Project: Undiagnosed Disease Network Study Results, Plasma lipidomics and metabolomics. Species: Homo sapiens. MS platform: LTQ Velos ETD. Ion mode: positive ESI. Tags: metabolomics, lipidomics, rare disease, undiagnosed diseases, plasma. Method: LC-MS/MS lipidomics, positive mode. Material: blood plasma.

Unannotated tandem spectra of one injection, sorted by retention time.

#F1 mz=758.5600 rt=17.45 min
strong (>30%): 184.0218
medium (5-30%): 185.0402 186.0525
weak (<5%): 698.5404 699.5848

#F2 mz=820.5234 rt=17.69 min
strong (>30%): 162.9557 761.4494
medium (5-30%): 184.0733 319.1946 599.5027 820.5191
weak (<5%): 542.2917 637.4608

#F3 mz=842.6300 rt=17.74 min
strong (>30%): 783.6574 804.6882 805.8578 824.8058
medium (5-30%): 502.4476 600.4291 782.7895 784.7160 807.5989 825.8118

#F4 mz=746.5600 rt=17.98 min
strong (>30%): 184.0769
medium (5-30%): 185.0832 186.0663 622.6009
weak (<5%): 621.6124

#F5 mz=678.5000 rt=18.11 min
strong (>30%): 184.0732 537.4779
medium (5-30%): 109.1011 535.4727 536.4743 678.4939
weak (<5%): 95.0852 133.0865 209.1903

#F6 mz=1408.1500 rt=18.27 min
strong (>30%): 703.7728 704.6442 886.8225 887.7384
medium (5-30%): 705.5867 888.6906
weak (<5%): 717.6910 718.6749

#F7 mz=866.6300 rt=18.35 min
strong (>30%): 808.7324
medium (5-30%): 806.8026 807.7805 828.6761 829.8175 848.7022 849.7015
weak (<5%): 831.7177

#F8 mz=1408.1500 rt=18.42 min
strong (>30%): 703.6754 704.6506 886.8057 887.7504
medium (5-30%): 705.6302 718.6945 886.2031 888.7211
weak (<5%): 717.6422

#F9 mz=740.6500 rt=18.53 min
strong (>30%): 184.0482
medium (5-30%): 185.0583 186.0903 710.8302 722.7603

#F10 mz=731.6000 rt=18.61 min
strong (>30%): 184.0627 682.2333
medium (5-30%): 185.0705 186.1006 681.5198 713.6157

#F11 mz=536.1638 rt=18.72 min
strong (>30%): 149.0448 281.0507 299.0614 415.0362
medium (5-30%): 221.0842 223.0633 326.9655 341.0175 344.9762 359.0281

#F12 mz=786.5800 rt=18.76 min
strong (>30%): 184.0733 185.0770 186.0777
medium (5-30%): 187.0813
weak (<5%): 124.9998

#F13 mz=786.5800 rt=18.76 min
strong (>30%): 184.0795 185.0882
medium (5-30%): 186.0904 187.0877 743.5728
weak (<5%): 645.6331

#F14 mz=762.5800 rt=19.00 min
strong (>30%): 184.0733 185.0770 186.0777
medium (5-30%): 187.0812
weak (<5%): 124.9998

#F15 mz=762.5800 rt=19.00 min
strong (>30%): 184.0826 185.0636 186.0689
medium (5-30%): 187.0884

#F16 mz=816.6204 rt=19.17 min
strong (>30%): 675.2102 758.6964
medium (5-30%): 184.1025 502.3948 504.4507 505.4015 526.5621 663.8734 676.1575 757.7561

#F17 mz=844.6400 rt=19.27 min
strong (>30%): 184.0734
medium (5-30%): 146.9819 502.3265 504.3434 600.2953 601.5257 623.5055 661.5098 822.5236
weak (<5%): 763.4702

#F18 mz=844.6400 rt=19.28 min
strong (>30%): 785.6313 786.6530 806.6680
medium (5-30%): 184.0927 661.5707 773.6508 784.7678 807.6341 826.5606
weak (<5%): 780.6054

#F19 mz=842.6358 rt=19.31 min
strong (>30%): 146.9818 184.0733 659.5018
medium (5-30%): 243.2483 637.5211 783.4820
weak (<5%): 99.8545 179.1002 399.4751 534.6760

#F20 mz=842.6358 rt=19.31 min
strong (>30%): 783.5855 784.6968
medium (5-30%): 659.6090
weak (<5%): 184.1027

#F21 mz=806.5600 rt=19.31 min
strong (>30%): 146.9819 623.5015 747.4938 806.5681
medium (5-30%): 184.0734 601.5192
weak (<5%): 465.2379

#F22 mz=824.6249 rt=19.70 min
strong (>30%): 765.6115 766.7307
medium (5-30%): 415.3224 544.4998 764.6697 792.7409
weak (<5%): 570.3978 641.6871

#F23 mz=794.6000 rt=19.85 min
strong (>30%): 184.0836
medium (5-30%): 185.0381 527.3679 735.5690
weak (<5%): 526.3784

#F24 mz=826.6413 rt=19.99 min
strong (>30%): 767.5793 768.5649
medium (5-30%): 462.4204 464.4232 643.4036 791.6552 796.8143 806.6763 808.3790 809.6589

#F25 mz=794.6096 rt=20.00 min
strong (>30%): 184.0997 735.6278
medium (5-30%): 611.6207 734.8320

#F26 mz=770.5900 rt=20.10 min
strong (>30%): 184.0384
medium (5-30%): 185.0522
weak (<5%): 186.0375

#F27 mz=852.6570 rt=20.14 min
strong (>30%): 735.7432 792.5590 793.6906 794.8228
medium (5-30%): 464.5212 490.5610 669.4576 711.8160 803.9310 832.9194

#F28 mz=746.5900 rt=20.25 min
strong (>30%): 184.0889 703.5864
medium (5-30%): 185.0646 186.0765 605.6061
weak (<5%): 386.2948 623.5984

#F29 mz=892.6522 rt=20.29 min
strong (>30%): 761.6812 834.7106
medium (5-30%): 760.7117 833.8727 874.9064
weak (<5%): 490.4423

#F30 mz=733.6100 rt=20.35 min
strong (>30%): 184.0732
medium (5-30%): 185.0769 186.0776

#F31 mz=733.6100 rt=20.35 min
strong (>30%): 184.0785
medium (5-30%): 185.0742 186.0545 715.5889 733.6111

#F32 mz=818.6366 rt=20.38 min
strong (>30%): 760.6642
medium (5-30%): 184.0516 690.1508 759.6539
weak (<5%): 677.6027

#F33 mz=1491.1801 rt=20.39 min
strong (>30%): 731.6855 760.6859 943.7231
medium (5-30%): 774.7294
weak (<5%): 745.7430

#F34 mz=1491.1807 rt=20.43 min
strong (>30%): 732.6775 760.6652 761.6816 943.7372 944.7461 945.7593
medium (5-30%): 731.6738 733.7181 762.6644 775.6821

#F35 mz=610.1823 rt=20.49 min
strong (>30%): 355.0699
medium (5-30%): 149.0449 221.0844 239.0949 266.9991 281.0509 285.0094 299.0616 400.9846 415.0365

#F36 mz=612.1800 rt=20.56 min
strong (>30%): 149.0449 221.0843 285.0095 355.0699 356.0707 357.0675
medium (5-30%): 281.0507 287.0065 299.0611 402.9822

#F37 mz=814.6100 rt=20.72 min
strong (>30%): 184.0733 185.0769 186.0777
medium (5-30%): 187.0809
weak (<5%): 124.9997

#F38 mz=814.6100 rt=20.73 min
strong (>30%): 184.1001 185.0566 186.0651
medium (5-30%): 187.1080 771.5741
weak (<5%): 673.6646

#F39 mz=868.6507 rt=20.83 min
strong (>30%): 810.6767
medium (5-30%): 502.3375 506.4854 584.4084 808.6028 809.6431

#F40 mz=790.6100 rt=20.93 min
strong (>30%): 184.0732 185.0768 186.0776
medium (5-30%): 187.0809

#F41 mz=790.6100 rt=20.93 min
strong (>30%): 184.0655 185.0578 186.0330
medium (5-30%): 187.1125

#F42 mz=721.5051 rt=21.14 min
strong (>30%): 184.0732
medium (5-30%): 185.0772 193.0108 280.2992 355.6513 488.9137 607.3901 673.8551
weak (<5%): 557.2925 608.3503

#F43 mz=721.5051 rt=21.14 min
strong (>30%): 184.0650 597.5993
medium (5-30%): 185.0406 186.1272 280.3288 283.2621 574.7010 575.6061 661.2170 703.6528

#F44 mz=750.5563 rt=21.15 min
strong (>30%): 184.0732
medium (5-30%): 146.9817 185.0769 186.0774 387.2890 604.5374 626.5214

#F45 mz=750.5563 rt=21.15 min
strong (>30%): 184.0708 625.6011 626.5806
medium (5-30%): 185.0612 364.2391 387.3130 390.3737 392.3057 663.5923 732.7021

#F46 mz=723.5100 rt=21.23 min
strong (>30%): 599.5955 625.6409 663.5009 664.4976 705.5471
medium (5-30%): 184.0387 185.0555 186.1181 598.6160 706.5284

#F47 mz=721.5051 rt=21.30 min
strong (>30%): 184.0590
medium (5-30%): 185.0432 186.1217

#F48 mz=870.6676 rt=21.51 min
strong (>30%): 184.0730
medium (5-30%): 146.9830 282.1652 308.0031 438.8634 474.8750 492.2513 528.3436 687.5625 814.6404

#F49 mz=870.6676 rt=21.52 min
strong (>30%): 812.7026
medium (5-30%): 490.5062 811.6868
weak (<5%): 810.3442

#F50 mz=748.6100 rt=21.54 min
strong (>30%): 184.0602
medium (5-30%): 185.0724
weak (<5%): 186.0460

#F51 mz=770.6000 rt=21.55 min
strong (>30%): 184.0592 710.6322 711.5974
medium (5-30%): 709.6561
weak (<5%): 504.3962

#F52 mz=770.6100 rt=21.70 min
strong (>30%): 184.1204 629.6533
medium (5-30%): 502.4240 710.6562

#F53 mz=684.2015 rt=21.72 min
strong (>30%): 149.0448 221.0844 225.0429 341.0177 355.0698 359.0281 429.0885
medium (5-30%): 239.0947 281.0509 285.0093

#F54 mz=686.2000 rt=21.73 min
strong (>30%): 149.0448 221.0843 341.0177 342.0179 343.0157 355.0699 357.0676 359.0281 361.0262 431.0869

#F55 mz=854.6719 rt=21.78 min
strong (>30%): 184.0731 854.6846
medium (5-30%): 96.9880 98.1291 158.9698 250.0401 354.7050 429.9333 559.9542 621.4926

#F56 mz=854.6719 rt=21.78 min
strong (>30%): 492.4380 794.8137 795.7074 796.7270 836.8699 837.7125
medium (5-30%): 520.3414 818.5785 822.8463 836.1498

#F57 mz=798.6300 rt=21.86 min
strong (>30%): 184.0780
medium (5-30%): 185.0564

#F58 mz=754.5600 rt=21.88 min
strong (>30%): 392.3119 393.2947 394.2850 736.5995
medium (5-30%): 361.3043 362.2859 363.2717 735.6469

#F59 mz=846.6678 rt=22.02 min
strong (>30%): 184.0732
medium (5-30%): 283.2626 309.2787

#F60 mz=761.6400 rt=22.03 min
strong (>30%): 184.0814
medium (5-30%): 185.0840 186.1217 743.7549
weak (<5%): 742.8309

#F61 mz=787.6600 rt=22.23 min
strong (>30%): 184.0788
medium (5-30%): 185.0655 186.0419 768.6864 769.6889

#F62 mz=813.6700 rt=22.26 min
strong (>30%): 184.0639
medium (5-30%): 185.0764 794.8086 795.8394
weak (<5%): 186.0520

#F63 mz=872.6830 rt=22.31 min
strong (>30%): 813.6378 814.7853
medium (5-30%): 184.0722 307.2632 309.3251 311.2930 812.6521 842.4252 854.7708 855.6413

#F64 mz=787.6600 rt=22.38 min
strong (>30%): 184.0527
medium (5-30%): 185.0654 186.0372 768.7450 769.7642

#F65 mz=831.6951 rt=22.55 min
strong (>30%): 184.0955
medium (5-30%): 813.7926

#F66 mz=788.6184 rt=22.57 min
strong (>30%): 184.0562
medium (5-30%): 185.0477 664.6816 745.6414
weak (<5%): 769.7767 770.7195

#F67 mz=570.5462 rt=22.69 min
strong (>30%): 225.2289 272.2978 299.2834
medium (5-30%): 135.1342 149.1505 254.3206 328.3643 496.5727 553.5160
weak (<5%): 207.2487

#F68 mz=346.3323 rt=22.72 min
strong (>30%): 121.1328 135.1115 254.2751
medium (5-30%): 81.0378 95.1306 107.1002 109.1348 149.1544 253.2608 328.2653

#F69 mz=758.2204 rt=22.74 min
strong (>30%): 149.0448 184.0733 221.0844 225.0429 281.0508 299.0615 341.0178 355.0699 359.0282 415.0364

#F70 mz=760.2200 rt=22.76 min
strong (>30%): 149.0448 184.0732 221.0843 281.0508 283.0478 299.0615 341.0178 343.0158 359.0280 361.0262

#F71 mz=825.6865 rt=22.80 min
strong (>30%): 184.0161
medium (5-30%): 765.6580 766.6188 807.7371
weak (<5%): 796.4329

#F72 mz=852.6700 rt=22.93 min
strong (>30%): 184.0877
medium (5-30%): 185.0386 792.6506 793.6502
weak (<5%): 186.0329

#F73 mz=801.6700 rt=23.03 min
strong (>30%): 184.0193
medium (5-30%): 185.0133 782.7050 783.7213

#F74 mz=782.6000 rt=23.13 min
strong (>30%): 420.4048 421.3877 422.3752 764.7231
medium (5-30%): 184.0750 361.3275 362.3127 363.3145 723.6391 763.7022

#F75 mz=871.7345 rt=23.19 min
strong (>30%): 688.6550 812.6467 871.7293
medium (5-30%): 633.4764 685.5636 748.6591 773.8792 813.8125 835.8757 853.6323

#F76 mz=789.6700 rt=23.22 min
strong (>30%): 184.1008
medium (5-30%): 185.0584 770.7891 771.8042

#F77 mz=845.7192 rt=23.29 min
strong (>30%): 630.7220 816.0135 836.4781
medium (5-30%): 184.1538 530.5970 531.5058 631.6869 816.7618 827.7997 837.2673

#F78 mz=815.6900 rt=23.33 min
strong (>30%): 184.0835
medium (5-30%): 185.0393 186.0651 797.7880

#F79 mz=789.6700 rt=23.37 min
strong (>30%): 184.0975
medium (5-30%): 185.0630 770.8116 771.8082
weak (<5%): 186.0808

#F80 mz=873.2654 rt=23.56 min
strong (>30%): 813.7058 814.6989
medium (5-30%): 689.6714 690.6213 710.6558 748.6715 812.8893 829.3252 854.9293 855.7424

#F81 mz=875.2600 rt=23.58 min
strong (>30%): 184.1341 815.7200 816.7378
medium (5-30%): 639.5281 691.9940 692.6500 838.3010 845.0028 856.7194 857.7817

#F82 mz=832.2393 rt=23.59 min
strong (>30%): 149.0448 221.0843 281.0508 299.0615 355.0698
medium (5-30%): 225.0429 285.0093 341.0179 359.0282 415.0364

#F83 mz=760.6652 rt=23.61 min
strong (>30%): 283.2630 311.2943
medium (5-30%): 184.0733

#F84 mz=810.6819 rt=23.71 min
strong (>30%): 184.0732
medium (5-30%): 146.9817 626.5831 627.5880 750.5759 751.5804

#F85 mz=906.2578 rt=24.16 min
strong (>30%): 149.0449 184.0732 221.0844 225.0429 281.0508 299.0615 341.0179 355.0699 359.0282 429.0886

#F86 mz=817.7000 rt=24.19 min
strong (>30%): 184.1187
medium (5-30%): 184.9753 185.9957 798.7933 799.7520

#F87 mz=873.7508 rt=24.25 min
strong (>30%): 635.6050 690.8393 837.8129 844.5861 855.9006 856.8448
medium (5-30%): 690.0157 813.9361 838.8755 864.5851

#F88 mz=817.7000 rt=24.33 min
strong (>30%): 184.0288
medium (5-30%): 185.0566 186.0339 799.7571

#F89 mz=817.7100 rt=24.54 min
strong (>30%): 184.0342
medium (5-30%): 799.8726
weak (<5%): 185.0669

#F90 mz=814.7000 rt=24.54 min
strong (>30%): 796.8293
medium (5-30%): 184.0856 633.8058 634.7888 652.7780
weak (<5%): 309.3120 632.9028 673.8825 754.6813 797.9005

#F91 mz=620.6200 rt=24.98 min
strong (>30%): 264.2686 265.2718
medium (5-30%): 250.2531 251.2563 252.2694 253.2721 266.2739 282.2791 283.2825 602.6213

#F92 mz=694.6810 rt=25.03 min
strong (>30%): 309.3126 311.3482 676.7592 677.6455
medium (5-30%): 634.5231 635.3566 636.6627 658.6304 659.4717 676.1492

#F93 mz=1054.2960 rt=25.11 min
strong (>30%): 149.0448 221.0843 225.0427 281.0507 285.0094 299.0611 341.0175 355.0697 356.0701 359.0282

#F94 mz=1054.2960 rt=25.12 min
strong (>30%): 149.0449 221.0844 225.0428 281.0509 285.0093 299.0617 341.0181 355.0699 359.0284 415.0366

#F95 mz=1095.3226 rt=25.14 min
strong (>30%): 787.6842 1036.2048 1037.1918 1078.2217 1079.0753
medium (5-30%): 981.9108 1004.9766 1011.7409 1038.0573 1060.8486

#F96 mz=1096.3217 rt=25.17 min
strong (>30%): 1038.2705 1039.1158 1039.9454 1080.2092 1081.1798
medium (5-30%): 998.2817 1014.4556 1024.2460 1035.9147 1040.9050

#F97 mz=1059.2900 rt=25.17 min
strong (>30%): 149.0450 221.0847 223.0815 225.0430 281.0511 282.0493 299.0620 355.0694 356.0708 357.0676

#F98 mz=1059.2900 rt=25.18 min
strong (>30%): 355.0833 356.0478 357.1602 358.0842 430.1980 432.2284 505.1496 506.2032 1041.0494 1042.2675

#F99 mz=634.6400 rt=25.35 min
strong (>30%): 264.2686 265.2719
medium (5-30%): 252.2688 253.2720 266.2744 282.2791 283.2826 284.2849 368.3886 616.6367

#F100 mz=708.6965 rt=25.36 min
strong (>30%): 632.6395 650.6520 663.5513 690.7726 691.6991
medium (5-30%): 411.4606 648.4987 662.5743 673.7305 690.1317

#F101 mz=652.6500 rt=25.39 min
strong (>30%): 297.2783 311.2941 634.6494
medium (5-30%): 133.0855 283.2625 284.2940 286.2744 298.3100 309.2783 354.3725

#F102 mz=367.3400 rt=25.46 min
strong (>30%): 159.1324 367.3438
medium (5-30%): 133.0946 145.1126 147.1409 173.1618 219.2212 241.2168 255.2207 349.2565

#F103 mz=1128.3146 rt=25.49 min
strong (>30%): 149.0448 221.0843 225.0428 281.0507 285.0093 299.0612 341.0174 355.0695 356.0704 359.0280

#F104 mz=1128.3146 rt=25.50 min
strong (>30%): 149.0448 221.0843 225.0428 239.0948 281.0508 285.0092 299.0615 341.0177 355.0697 359.0281

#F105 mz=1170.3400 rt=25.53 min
strong (>30%): 648.6592 687.7307 912.3973 918.1376 934.5423 1000.0045 1084.7655 1110.3304 1152.0648 1153.2538

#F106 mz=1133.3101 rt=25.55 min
strong (>30%): 149.0448 221.0844 225.0429 281.0512 282.0518 343.0157 355.0706 356.0717 357.0677 361.0287

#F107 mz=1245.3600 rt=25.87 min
strong (>30%): 1189.4467 1208.0264 1227.1541
medium (5-30%): 696.5706 931.0571 1034.2787 1170.5646 1179.9484 1185.8568 1215.1820

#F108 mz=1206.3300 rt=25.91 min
strong (>30%): 281.0645 355.0641 356.1553 357.0669 429.1030 430.0907 431.1069 504.2552 505.1795 1189.3646

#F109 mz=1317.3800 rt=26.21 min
strong (>30%): 1187.2584 1299.1764 1300.1616
medium (5-30%): 948.9156 1232.7061 1234.4791 1259.0652 1274.0717 1280.9072 1287.6357

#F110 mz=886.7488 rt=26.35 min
strong (>30%): 575.5596 869.8280
medium (5-30%): 869.1523
weak (<5%): 613.5297 851.9137 868.0098

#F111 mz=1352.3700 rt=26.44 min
strong (>30%): 341.0231 355.0606 356.0579 429.0854 430.1321 431.1078 503.2098
medium (5-30%): 281.1595 357.1000 504.1560

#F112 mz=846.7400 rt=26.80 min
strong (>30%): 829.9035
medium (5-30%): 547.5997 548.5853 549.5674 574.6032 575.5979 600.6449 601.6267 811.8861 829.0919

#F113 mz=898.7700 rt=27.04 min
strong (>30%): 880.8154 881.8215
medium (5-30%): 598.5435 599.5783 600.5910 601.5695 602.5905 603.5809 863.8268
weak (<5%): 597.5052

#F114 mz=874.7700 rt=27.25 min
strong (>30%): 574.5728 575.5673 576.5701 577.5543 602.5881 603.5650 856.8289 857.8305
medium (5-30%): 573.5428 601.6219

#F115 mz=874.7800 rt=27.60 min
strong (>30%): 552.5657 553.5414 575.5547 601.5588 857.8305
medium (5-30%): 551.5616 577.5598 578.5455 600.5562 603.6290

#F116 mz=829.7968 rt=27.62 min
strong (>30%): 523.7321 570.7588 571.4837
medium (5-30%): 524.6420 812.8989
weak (<5%): 813.8981

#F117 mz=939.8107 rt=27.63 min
strong (>30%): 921.9556 922.9665
medium (5-30%): 570.6567 571.6710 591.5469 631.6898 854.8724 879.5700 904.8839 921.0632

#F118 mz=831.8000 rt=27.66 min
strong (>30%): 524.4752 525.4783 571.5511 572.5534
medium (5-30%): 225.2213 523.4724 570.5475
weak (<5%): 95.0854 226.2248 272.2962
